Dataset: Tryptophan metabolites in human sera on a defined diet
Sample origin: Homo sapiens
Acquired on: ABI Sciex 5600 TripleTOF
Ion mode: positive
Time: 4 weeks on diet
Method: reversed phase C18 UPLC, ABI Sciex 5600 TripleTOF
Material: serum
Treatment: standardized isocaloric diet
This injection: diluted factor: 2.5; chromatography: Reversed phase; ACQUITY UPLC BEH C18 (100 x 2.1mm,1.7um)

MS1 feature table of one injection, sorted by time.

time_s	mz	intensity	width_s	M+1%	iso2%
170	229.095	5.7e1	16	-	-
173	100.120	2.4e2	11	-	-
173	146.131	1.5e2	7	-	-
173	107.959	1.4e2	16	-	-
173	128.079	1.3e2	21	-	-
173	82.020	4.4e1	25	-	-
173	107.095	3.9e1	28	-	-
175	89.947	7.6e2	25	-	-
175	141.972	5.4e2	9	-	-
175	124.977	4.7e2	21	-	-
175	113.973	4.2e2	25	-	-
175	186.975	3.7e2	21	-	-
175	140.106	3.4e2	18	-	-
175	114.982	2.9e2	14	-	-
175	194.138	2.6e2	14	-	-
175	187.078	2.3e2	14	-	-
175	109.111	2.1e2	9	-	-
175	100.965	2.0e2	9	-	-
175	182.100	1.8e2	9	-	-
175	193.144	1.7e2	16	-	-
175	239.161	1.6e2	12	-	-
175	209.102	1.5e2	12	-	-
175	163.957	1.4e2	14	-	-
175	94.973	1.4e2	44	-	-
175	154.981	1.4e2	21	-	-
175	217.884	1.3e2	14	-	-
175	202.128	1.3e2	14	-	-
175	124.050	1.2e2	7	-	-
175	172.150	1.2e2	14	-	-
175	138.068	1.1e2	44	-	-
175	191.126	1.0e2	12	-	-
175	116.080	1.0e2	25	-	-
175	96.052	1.0e2	9	-	-
175	156.118	1.0e2	21	-	-
175	153.107	9.2e1	16	-	-
175	116.938	8.7e1	11	-	-
175	108.090	8.3e1	37	-	-
175	139.976	8.3e1	21	-	-
175	103.965	7.6e1	34	-	-
175	116.117	7.6e1	18	-	-
175	99.955	7.0e1	11	-	-
175	183.083	6.8e1	14	-	-
175	118.949	6.6e1	62	-	-
175	162.013	6.4e1	16	-	-
175	192.157	5.6e1	21	-	-
175	111.090	5.3e1	18	-	-
177	185.113	1.3e2	21	-	-
177	83.946	2.8e1	23	-	-
180	253.208	7.0e1	16	-	-
180	143.950	6.9e1	25	-	-
180	111.969	5.7e1	28	-	-
182	91.061	5.5e2	9	-	-
182	130.098	3.9e2	9	-	-
182	130.171	2.6e2	11	-	-
182	113.069	2.0e2	9	-	-
182	84.087	1.6e2	9	-	-
182	95.057	8.6e1	18	-	-
182	126.104	8.4e1	14	-	-
182	71.054	3.4e1	25	-	-
184	181.066	1.1e2	25	-	-
186	217.129	5.8e2	21	-	-
186	195.143	2.1e2	14	-	-
186	199.118	2.0e2	14	-	-
189	157.099	5.9e2	14	-	-
189	247.200	4.5e2	16	-	-
189	197.934	1.2e2	11	-	-
189	355.112	8.5e1	21	-	-
189	202.974	6.2e1	18	-	-
189	303.920	5.5e1	25	-	-
191	185.101	6.4e2	9	-	-
191	225.098	6.4e2	14	-	-
191	167.088	2.8e2	30	-	-
191	158.097	2.4e2	14	-	-
191	149.073	2.1e2	11	-	-
191	274.043	2.0e2	12	-	-
191	187.113	1.8e2	9	-	-
191	128.083	1.7e2	9	-	-
191	369.394	1.3e2	7	-	-
191	121.076	1.3e2	9	-	-
191	313.181	1.2e2	44	-	-
191	271.293	1.1e2	18	-	-
191	112.085	1.1e2	51	-	-
191	130.019	7.6e1	18	-	-
191	158.169	7.1e1	9	-	-
191	234.970	6.2e1	21	-	-
191	122.072	6.1e1	48	-	-
191	211.125	5.8e1	14	-	-
191	174.131	5.2e1	14	-	-
191	339.308	4.7e1	12	-	-
193	121.039	4.4e2	12	-	-
193	109.074	3.7e2	12	-	-
193	127.087	1.9e2	12	-	-
193	81.076	1.5e2	9	-	-
193	180.120	7.9e1	12	-	-
193	160.979	7.0e1	30	-	-
193	327.119	6.6e1	14	-	-
193	79.060	5.3e1	57	-	-
193	242.281	4.9e1	14	-	-
193	123.127	4.4e1	18	-	-
193	150.141	3.9e1	23	-	-
